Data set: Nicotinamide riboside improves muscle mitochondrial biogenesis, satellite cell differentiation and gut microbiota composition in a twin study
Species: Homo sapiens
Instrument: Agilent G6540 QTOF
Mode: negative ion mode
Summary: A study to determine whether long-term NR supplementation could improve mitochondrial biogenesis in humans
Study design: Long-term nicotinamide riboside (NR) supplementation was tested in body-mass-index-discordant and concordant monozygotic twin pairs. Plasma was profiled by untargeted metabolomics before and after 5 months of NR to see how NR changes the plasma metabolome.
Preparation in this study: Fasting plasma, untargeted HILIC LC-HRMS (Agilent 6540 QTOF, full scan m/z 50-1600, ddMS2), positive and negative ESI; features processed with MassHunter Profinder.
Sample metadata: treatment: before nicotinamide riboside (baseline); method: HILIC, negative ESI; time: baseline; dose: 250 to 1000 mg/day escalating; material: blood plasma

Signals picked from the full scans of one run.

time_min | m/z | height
3.62 | 312.992 | 9.6e2
3.62 | 446.994 | 8.6e2
3.62 | 885.011 | 8.3e2
3.62 | 691.000 | 8.0e2
3.62 | 259.001 | 7.8e2
3.63 | 534.997 | 1.0e3
3.63 | 322.996 | 9.1e2
3.63 | 617.001 | 9.0e2
3.63 | 705.005 | 8.3e2
3.63 | 879.011 | 7.5e2
3.64 | 412.992 | 1.1e3
3.64 | 410.995 | 1.0e3
3.64 | 320.996 | 9.7e2
3.64 | 551.000 | 8.7e2
3.64 | 653.000 | 7.9e2
3.64 | 569.001 | 7.8e2
3.65 | 356.994 | 1.2e3
3.65 | 436.996 | 9.4e2
3.65 | 538.994 | 8.4e2
3.65 | 747.004 | 8.3e2
3.66 | 647.001 | 8.8e2
3.66 | 354.989 | 8.6e2
3.66 | 496.997 | 8.3e2
3.66 | 761.003 | 8.0e2
3.67 | 302.990 | 1.1e3
3.67 | 649.002 | 9.3e2
3.67 | 426.993 | 9.1e2
3.67 | 370.997 | 8.5e2
3.67 | 686.994 | 8.4e2
3.67 | 682.995 | 8.4e2
3.67 | 598.996 | 8.0e2
3.67 | 468.990 | 8.0e2
3.67 | 256.987 | 7.7e2
3.68 | 490.993 | 1.2e3
3.68 | 342.990 | 9.0e2
3.68 | 346.992 | 8.9e2
3.68 | 512.999 | 8.6e2
3.68 | 262.991 | 8.3e2
3.68 | 360.992 | 8.2e2
3.68 | 250.991 | 7.6e2
3.68 | 731.009 | 7.5e2
3.69 | 332.993 | 9.7e2
3.69 | 671.000 | 9.4e2
3.69 | 921.009 | 7.8e2
3.69 | 236.981 | 7.7e2
3.69 | 755.006 | 7.6e2
3.70 | 292.988 | 9.6e2
3.70 | 362.990 | 9.2e2
3.70 | 632.999 | 9.0e2
3.70 | 444.994 | 8.9e2
3.70 | 689.000 | 8.3e2
3.70 | 284.997 | 7.9e2
3.70 | 700.994 | 7.5e2
3.71 | 600.999 | 9.2e2
3.71 | 500.999 | 8.9e2
3.71 | 636.998 | 8.2e2
3.71 | 613.006 | 8.2e2
3.71 | 805.004 | 8.0e2
3.72 | 729.002 | 1.0e3
3.72 | 340.999 | 9.7e2
3.72 | 465.003 | 9.6e2
3.72 | 506.996 | 9.2e2
3.72 | 414.998 | 8.6e2
3.72 | 637.006 | 7.7e2
3.73 | 550.994 | 1.1e3
3.73 | 274.995 | 9.6e2
3.73 | 526.998 | 9.1e2
3.73 | 336.987 | 8.9e2
3.73 | 823.010 | 8.2e2
3.73 | 780.996 | 8.0e2
3.73 | 428.994 | 7.9e2
3.73 | 420.988 | 7.7e2
3.74 | 262.995 | 8.0e2
3.75 | 180.991 | 9.3e2
3.75 | 577.004 | 8.7e2
3.75 | 380.999 | 8.7e2
3.75 | 578.999 | 8.6e2
3.75 | 819.005 | 8.2e2
3.75 | 831.007 | 7.9e2
3.75 | 666.998 | 7.9e2
3.75 | 639.000 | 7.6e2
3.76 | 432.996 | 1.1e3
3.76 | 394.992 | 1.0e3
3.76 | 789.009 | 8.5e2
3.76 | 548.994 | 7.9e2
3.76 | 540.992 | 7.8e2
3.76 | 827.010 | 7.7e2
3.77 | 454.994 | 9.5e2
3.77 | 558.990 | 8.8e2
3.77 | 322.997 | 8.7e2
3.77 | 654.993 | 8.2e2
3.77 | 841.007 | 7.9e2
3.78 | 282.995 | 9.3e2
3.78 | 653.006 | 8.5e2
3.78 | 694.992 | 8.4e2
3.78 | 402.994 | 8.1e2
3.78 | 647.001 | 7.9e2
3.78 | 436.992 | 7.6e2
3.78 | 667.006 | 7.6e2
3.79 | 386.993 | 1.0e3
3.79 | 444.989 | 9.0e2
3.79 | 250.994 | 8.4e2
3.79 | 338.997 | 8.2e2
3.79 | 709.003 | 7.8e2
3.79 | 727.006 | 7.7e2
3.80 | 405.000 | 9.4e2
3.80 | 520.993 | 8.8e2
3.80 | 572.995 | 8.4e2
3.80 | 826.994 | 8.3e2
3.80 | 258.999 | 8.2e2
3.80 | 701.005 | 8.2e2
3.80 | 330.979 | 7.6e2
3.81 | 420.998 | 9.1e2
3.81 | 342.988 | 8.9e2
3.81 | 702.996 | 8.9e2
3.81 | 707.000 | 8.7e2
3.81 | 378.997 | 8.1e2
3.82 | 482.994 | 1.0e3
3.82 | 521.002 | 1.0e3
3.82 | 464.995 | 8.9e2
3.82 | 650.992 | 8.8e2
3.82 | 606.998 | 8.2e2
3.82 | 280.987 | 7.8e2
3.82 | 662.998 | 7.6e2
3.83 | 434.995 | 1.1e3
3.83 | 546.999 | 1.0e3
3.83 | 552.997 | 1.0e3
3.83 | 634.998 | 9.7e2
3.83 | 508.998 | 9.6e2
3.83 | 352.993 | 8.5e2
3.83 | 785.005 | 8.2e2
3.83 | 764.996 | 7.8e2
3.83 | 437.000 | 7.6e2
3.83 | 228.991 | 7.5e2
3.84 | 341.000 | 1.1e3
3.84 | 733.002 | 1.0e3
3.84 | 384.994 | 9.5e2
3.84 | 517.000 | 8.7e2
3.84 | 372.998 | 8.7e2
3.84 | 679.006 | 8.5e2
3.85 | 558.998 | 1.1e3
3.85 | 292.989 | 9.8e2
3.85 | 580.998 | 9.2e2
3.85 | 537.002 | 9.1e2
3.85 | 392.981 | 8.6e2
3.85 | 714.994 | 8.3e2
3.85 | 699.003 | 8.2e2
3.85 | 284.994 | 7.5e2
3.85 | 756.996 | 7.5e2
3.86 | 490.996 | 1.0e3
3.86 | 318.991 | 9.5e2
3.86 | 584.997 | 9.4e2
3.86 | 604.998 | 9.1e2
3.86 | 569.001 | 8.8e2
3.86 | 414.994 | 8.5e2
3.86 | 687.003 | 8.4e2
3.86 | 302.988 | 8.4e2
3.86 | 805.009 | 7.7e2
3.86 | 666.996 | 7.7e2
3.86 | 360.996 | 7.6e2
3.87 | 450.997 | 1.1e3
3.87 | 576.998 | 9.0e2
3.87 | 620.999 | 8.4e2
3.87 | 761.002 | 7.7e2
3.88 | 348.994 | 9.0e2
3.88 | 406.992 | 8.8e2
3.88 | 751.015 | 8.6e2
3.88 | 743.003 | 8.0e2
3.88 | 316.993 | 7.8e2
3.88 | 545.003 | 7.6e2
3.89 | 574.998 | 1.0e3
3.89 | 462.994 | 9.9e2
3.89 | 262.992 | 9.0e2
3.89 | 811.007 | 7.9e2
3.89 | 769.008 | 7.5e2
3.90 | 394.984 | 1.0e3
3.90 | 541.001 | 9.6e2
3.90 | 697.005 | 8.8e2
3.91 | 484.995 | 1.2e3
3.91 | 558.992 | 8.7e2
3.91 | 833.005 | 8.4e2
3.91 | 921.009 | 8.1e2
3.91 | 615.003 | 7.9e2
3.91 | 1033.992 | 7.7e2
3.92 | 430.994 | 1.0e3
3.92 | 254.989 | 1.0e3
3.92 | 532.998 | 9.9e2
3.92 | 783.003 | 8.0e2
3.92 | 865.010 | 7.7e2
3.92 | 734.999 | 7.6e2
3.93 | 518.996 | 9.8e2
3.93 | 846.998 | 8.7e2
3.93 | 721.005 | 7.8e2
3.93 | 691.005 | 7.6e2
3.93 | 636.995 | 7.5e2
3.94 | 726.998 | 8.6e2
3.94 | 559.001 | 8.3e2
3.94 | 681.001 | 8.0e2
3.95 | 416.998 | 1.1e3
3.95 | 596.999 | 1.1e3
3.95 | 695.003 | 1.0e3
3.95 | 629.006 | 9.4e2
3.95 | 829.004 | 8.4e2
3.95 | 637.005 | 8.3e2
3.95 | 543.008 | 8.1e2
3.95 | 563.000 | 7.7e2
3.96 | 640.999 | 9.7e2
3.96 | 380.991 | 9.7e2
3.96 | 719.006 | 9.1e2
3.96 | 632.996 | 9.0e2
3.96 | 657.003 | 8.9e2
3.96 | 436.995 | 8.6e2
3.96 | 382.993 | 8.4e2
3.96 | 654.993 | 8.0e2
3.97 | 356.994 | 1.0e3
3.97 | 405.000 | 9.9e2
3.97 | 414.999 | 9.8e2
3.97 | 678.998 | 9.4e2
3.97 | 370.994 | 8.6e2
3.97 | 465.000 | 8.6e2
3.97 | 424.993 | 8.2e2
3.98 | 677.001 | 1.1e3
3.98 | 492.994 | 9.9e2
3.98 | 296.996 | 9.6e2
3.98 | 604.998 | 9.5e2
3.98 | 544.993 | 9.3e2
3.98 | 594.996 | 9.2e2
3.99 | 614.996 | 1.0e3
3.99 | 540.991 | 8.9e2
3.99 | 404.993 | 8.1e2
3.99 | 130.992 | 7.6e2
4.00 | 426.991 | 1.1e3
4.00 | 458.993 | 1.0e3
4.00 | 336.990 | 9.3e2
4.00 | 717.002 | 8.5e2
4.00 | 562.994 | 7.8e2
4.00 | 815.008 | 7.5e2
4.01 | 661.002 | 9.4e2
4.01 | 432.990 | 9.3e2
4.01 | 711.003 | 9.0e2
4.01 | 502.995 | 9.0e2
4.01 | 272.997 | 7.7e2
4.02 | 510.998 | 1.1e3
4.02 | 470.994 | 1.1e3
4.02 | 643.001 | 1.0e3
4.02 | 687.011 | 9.8e2
4.02 | 709.005 | 9.4e2
4.02 | 727.004 | 8.7e2
4.02 | 304.988 | 8.5e2
4.02 | 689.008 | 8.4e2
4.02 | 671.000 | 7.7e2
4.03 | 432.996 | 1.1e3
4.03 | 569.000 | 9.8e2
4.03 | 342.988 | 9.4e2
4.03 | 655.009 | 9.2e2
4.03 | 118.993 | 8.9e2
4.03 | 638.997 | 8.4e2
4.03 | 384.996 | 8.4e2
4.03 | 787.001 | 8.0e2
4.03 | 797.008 | 7.6e2
4.03 | 520.999 | 7.5e2
4.05 | 651.004 | 1.1e3
4.05 | 653.000 | 9.6e2
4.05 | 355.000 | 9.3e2
4.05 | 579.002 | 8.9e2
4.05 | 338.994 | 8.5e2
4.05 | 478.997 | 8.3e2
4.05 | 701.006 | 8.2e2
4.06 | 737.010 | 9.2e2
4.06 | 461.000 | 8.9e2
4.06 | 849.001 | 8.9e2
4.06 | 697.009 | 8.7e2
4.06 | 591.000 | 8.5e2
4.06 | 481.001 | 8.5e2
4.06 | 517.000 | 8.4e2
4.06 | 822.995 | 8.0e2
4.06 | 587.006 | 7.8e2
4.07 | 372.997 | 1.1e3
4.07 | 619.005 | 1.1e3
4.07 | 550.998 | 9.7e2
4.07 | 262.994 | 9.0e2
4.07 | 296.997 | 8.4e2
4.07 | 298.995 | 8.2e2
4.07 | 552.990 | 8.1e2
4.07 | 763.005 | 7.9e2
4.08 | 664.999 | 1.1e3
4.08 | 675.002 | 8.9e2
4.08 | 633.000 | 8.8e2
4.08 | 857.005 | 8.4e2
4.08 | 881.005 | 8.2e2
4.08 | 759.007 | 7.8e2
4.09 | 318.989 | 1.0e3
4.09 | 530.999 | 9.6e2
4.09 | 730.999 | 9.2e2
4.09 | 446.995 | 8.0e2
4.09 | 410.996 | 7.7e2
4.09 | 853.006 | 7.6e2
4.10 | 567.000 | 1.1e3
4.10 | 280.985 | 1.1e3
4.10 | 464.998 | 1.0e3
4.10 | 562.998 | 9.2e2
4.10 | 354.990 | 8.4e2
4.10 | 304.993 | 8.2e2
4.10 | 442.994 | 7.6e2
4.11 | 608.995 | 1.0e3
4.11 | 332.998 | 9.3e2
4.11 | 599.001 | 9.2e2
4.11 | 414.995 | 8.3e2
4.11 | 731.007 | 7.6e2
4.12 | 582.998 | 9.9e2
4.12 | 346.997 | 9.4e2
4.12 | 404.995 | 9.3e2
4.12 | 540.995 | 9.2e2
4.12 | 775.003 | 8.9e2
4.12 | 649.003 | 8.8e2
4.12 | 654.999 | 8.5e2
4.12 | 592.996 | 8.4e2
4.12 | 714.997 | 8.0e2
4.13 | 500.994 | 1.1e3
4.13 | 590.990 | 1.0e3
4.13 | 284.998 | 9.8e2
4.13 | 707.006 | 9.1e2
4.13 | 570.989 | 8.9e2
4.13 | 744.995 | 8.3e2
4.13 | 831.004 | 8.2e2
4.13 | 680.999 | 8.1e2
4.13 | 901.005 | 8.0e2
4.14 | 554.998 | 1.2e3
4.14 | 338.994 | 1.1e3
4.14 | 350.993 | 1.1e3
4.14 | 454.997 | 1.0e3
4.14 | 624.999 | 9.9e2
4.14 | 705.002 | 9.7e2
4.14 | 576.996 | 9.6e2
4.14 | 564.994 | 9.3e2
4.14 | 526.995 | 9.1e2
4.14 | 676.991 | 9.0e2
4.14 | 600.997 | 8.0e2
4.14 | 839.002 | 8.0e2
4.14 | 570.996 | 7.9e2
4.14 | 672.999 | 7.8e2
4.15 | 450.996 | 1.1e3
4.15 | 444.990 | 1.1e3
4.15 | 324.994 | 1.1e3
4.15 | 545.002 | 1.1e3
4.15 | 494.990 | 1.0e3
4.15 | 320.996 | 9.1e2
4.15 | 771.007 | 8.6e2
4.15 | 757.009 | 8.4e2
4.15 | 737.005 | 8.4e2
4.15 | 795.006 | 8.0e2
4.16 | 518.994 | 1.1e3
4.16 | 378.998 | 1.0e3
4.16 | 392.990 | 9.5e2
4.16 | 749.004 | 9.2e2
4.16 | 719.011 | 9.0e2
4.16 | 751.009 | 9.0e2
4.16 | 684.999 | 8.9e2
4.16 | 555.005 | 8.8e2
4.16 | 776.999 | 8.6e2
4.16 | 588.997 | 8.5e2
4.16 | 292.987 | 8.5e2
4.16 | 659.004 | 8.4e2
4.16 | 542.995 | 8.0e2
4.16 | 598.992 | 8.0e2
4.16 | 496.996 | 7.9e2
4.16 | 788.999 | 7.9e2
4.16 | 711.004 | 7.9e2
4.17 | 418.999 | 1.1e3
4.17 | 334.991 | 1.0e3
4.17 | 396.994 | 1.0e3
4.17 | 682.999 | 1.0e3
4.17 | 341.002 | 9.2e2
4.17 | 761.003 | 7.9e2
4.18 | 506.995 | 1.1e3
4.18 | 612.999 | 1.1e3
4.18 | 549.000 | 9.7e2
4.18 | 508.995 | 9.6e2
4.18 | 620.998 | 8.8e2
4.18 | 388.996 | 8.7e2
4.18 | 877.007 | 8.0e2
4.18 | 851.013 | 7.9e2
4.18 | 679.005 | 7.9e2
4.18 | 829.006 | 7.8e2
4.18 | 412.998 | 7.7e2
4.18 | 493.000 | 7.7e2
4.19 | 499.001 | 1.1e3
4.19 | 452.996 | 1.1e3
4.19 | 558.999 | 1.1e3
4.19 | 306.998 | 1.1e3
4.19 | 883.013 | 1.0e3
4.19 | 420.998 | 9.2e2
4.19 | 793.005 | 9.0e2
4.19 | 646.994 | 8.6e2
4.19 | 843.001 | 8.6e2
4.19 | 662.994 | 8.4e2
4.20 | 448.998 | 1.0e3
4.20 | 428.996 | 9.9e2
4.20 | 502.996 | 9.5e2
4.20 | 562.992 | 9.4e2
